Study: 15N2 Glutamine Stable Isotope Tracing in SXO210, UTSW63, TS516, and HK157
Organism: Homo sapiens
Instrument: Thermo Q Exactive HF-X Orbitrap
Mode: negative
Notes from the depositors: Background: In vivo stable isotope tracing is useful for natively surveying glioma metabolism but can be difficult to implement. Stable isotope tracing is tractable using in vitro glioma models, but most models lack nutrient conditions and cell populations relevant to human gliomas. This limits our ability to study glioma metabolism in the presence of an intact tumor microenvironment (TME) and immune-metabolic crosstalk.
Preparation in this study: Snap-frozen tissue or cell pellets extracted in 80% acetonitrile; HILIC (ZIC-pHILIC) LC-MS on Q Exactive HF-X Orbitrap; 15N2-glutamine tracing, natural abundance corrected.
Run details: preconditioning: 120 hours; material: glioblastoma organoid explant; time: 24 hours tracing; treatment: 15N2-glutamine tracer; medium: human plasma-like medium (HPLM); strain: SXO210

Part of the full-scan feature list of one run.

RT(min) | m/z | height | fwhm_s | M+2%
7.95 | 98.967 | 4.4e6 | 13 | -
7.95 | 312.908 | 2.8e6 | 9 | 47
7.95 | 108.902 | 2.3e6 | 19 | -
7.95 | 329.922 | 1.8e6 | 8 | -
7.95 | 110.899 | 1.6e6 | 18 | -
7.95 | 377.085 | 1.5e6 | 7 | -
7.95 | 257.924 | 1.4e6 | 7 | -
7.95 | 259.920 | 9.4e5 | 8 | -
7.97 | 208.934 | 2.4e7 | 8 | 43
7.97 | 130.957 | 7.1e6 | 14 | -
7.97 | 173.082 | 3.2e6 | 5 | -
7.97 | 209.934 | 2.3e6 | 9 | 42
7.97 | 132.954 | 2.3e6 | 10 | -
7.97 | 276.931 | 1.7e6 | 8 | -
7.97 | 165.057 | 1.5e6 | 6 | -
7.97 | 165.015 | 1.1e6 | 10 | -
7.99 | 121.029 | 4.0e7 | 6 | -
7.99 | 92.928 | 1.1e7 | 8 | -
7.99 | 170.833 | 8.0e6 | 7 | -
7.99 | 323.037 | 5.4e6 | 7 | 9
7.99 | 168.836 | 4.5e6 | 6 | -
7.99 | 172.830 | 3.4e6 | 7 | 45
7.99 | 94.980 | 2.1e6 | 7 | -
7.99 | 164.980 | 2.1e6 | 7 | -
7.99 | 286.912 | 2.0e6 | 11 | -
7.99 | 232.924 | 1.6e6 | 24 | -
7.99 | 132.868 | 1.4e6 | 9 | -
7.99 | 336.898 | 1.3e6 | 11 | -
7.99 | 172.832 | 9.7e5 | 9 | -
7.99 | 135.945 | 9.3e5 | 32 | -
8.01 | 288.909 | 7.9e5 | 17 | -
8.03 | 155.002 | 9.8e6 | 26 | 3
8.05 | 96.970 | 6.8e6 | 5 | -
8.06 | 94.981 | 3.8e6 | 13 | -
8.06 | 101.061 | 2.5e6 | 5 | -
8.06 | 164.979 | 1.9e6 | 14 | -
8.08 | 119.035 | 8.4e6 | 7 | -
8.10 | 96.970 | 3.7e6 | 8 | -
8.10 | 106.041 | 1.8e6 | 6 | -
8.12 | 131.046 | 1.7e6 | 10 | -
8.14 | 74.025 | 6.8e6 | 5 | 1
8.14 | 165.058 | 1.9e6 | 7 | -
8.18 | 154.947 | 8.4e5 | 48 | -
8.20 | 165.019 | 2.2e8 | 46 | -
8.20 | 121.029 | 5.0e7 | 16 | -
8.20 | 74.025 | 9.7e6 | 8 | -
8.20 | 96.970 | 2.7e6 | 6 | -
8.24 | 164.980 | 1.9e6 | 9 | -
8.28 | 165.015 | 1.6e6 | 9 | -
8.29 | 104.035 | 1.4e6 | 9 | -
8.31 | 165.014 | 7.7e5 | 18 | -
8.33 | 165.057 | 1.4e6 | 5 | -
8.37 | 119.035 | 1.1e7 | 65 | -
8.39 | 165.015 | 1.4e6 | 8 | -
8.39 | 164.978 | 1.4e6 | 9 | -
8.41 | 172.958 | 3.9e6 | 28 | -
8.41 | 165.024 | 1.2e6 | 5 | -
8.43 | 106.041 | 1.5e6 | 6 | -
8.45 | 165.016 | 1.8e6 | 14 | -
8.47 | 146.046 | 8.1e5 | 8 | -
8.51 | 121.029 | 4.0e7 | 6 | -
8.51 | 165.058 | 1.9e6 | 14 | -
8.54 | 164.979 | 1.5e6 | 6 | -
8.56 | 94.981 | 2.6e6 | 10 | -
8.56 | 141.017 | 2.5e6 | 41 | -
8.58 | 172.958 | 2.9e6 | 43 | -
8.62 | 119.035 | 1.1e7 | 5 | -
8.62 | 94.981 | 2.6e6 | 6 | -
8.62 | 164.980 | 1.7e6 | 6 | -
8.62 | 132.030 | 1.2e6 | 8 | -
8.64 | 101.061 | 3.0e6 | 25 | -
8.64 | 231.018 | 1.1e6 | 8 | -
8.68 | 164.011 | 1.2e6 | 13 | -
8.70 | 329.030 | 3.7e6 | 13 | -
8.74 | 165.019 | 2.4e8 | 6 | -
8.77 | 137.024 | 7.7e5 | 110 | -
8.79 | 164.980 | 2.9e6 | 7 | -
8.81 | 121.029 | 6.8e7 | 8 | -
8.81 | 166.022 | 2.5e7 | 73 | 1
8.81 | 122.033 | 3.8e6 | 8 | -
8.81 | 94.981 | 2.3e6 | 7 | -
8.81 | 165.023 | 1.8e6 | 48 | -
8.81 | 165.022 | 1.5e6 | 18 | -
8.83 | 93.034 | 1.1e6 | 69 | -
8.85 | 122.033 | 4.8e6 | 35 | -
8.85 | 164.979 | 2.9e6 | 16 | -
8.85 | 165.059 | 1.6e6 | 8 | -
8.85 | 156.991 | 1.1e6 | 54 | -
8.89 | 283.264 | 1.3e6 | 210 | -
8.91 | 106.041 | 1.5e6 | 5 | -
8.93 | 165.019 | 2.3e8 | 27 | -
8.93 | 121.029 | 5.7e7 | 10 | -
8.97 | 165.024 | 1.2e6 | 13 | 50
8.97 | 343.994 | 1.1e6 | 17 | -
8.99 | 101.061 | 3.0e6 | 13 | -
9.02 | 121.029 | 3.9e7 | 6 | -
9.10 | 94.981 | 2.3e6 | 12 | -
9.10 | 164.980 | 1.7e6 | 6 | -
9.12 | 121.029 | 3.7e7 | 29 | -
9.12 | 155.002 | 4.9e6 | 5 | -
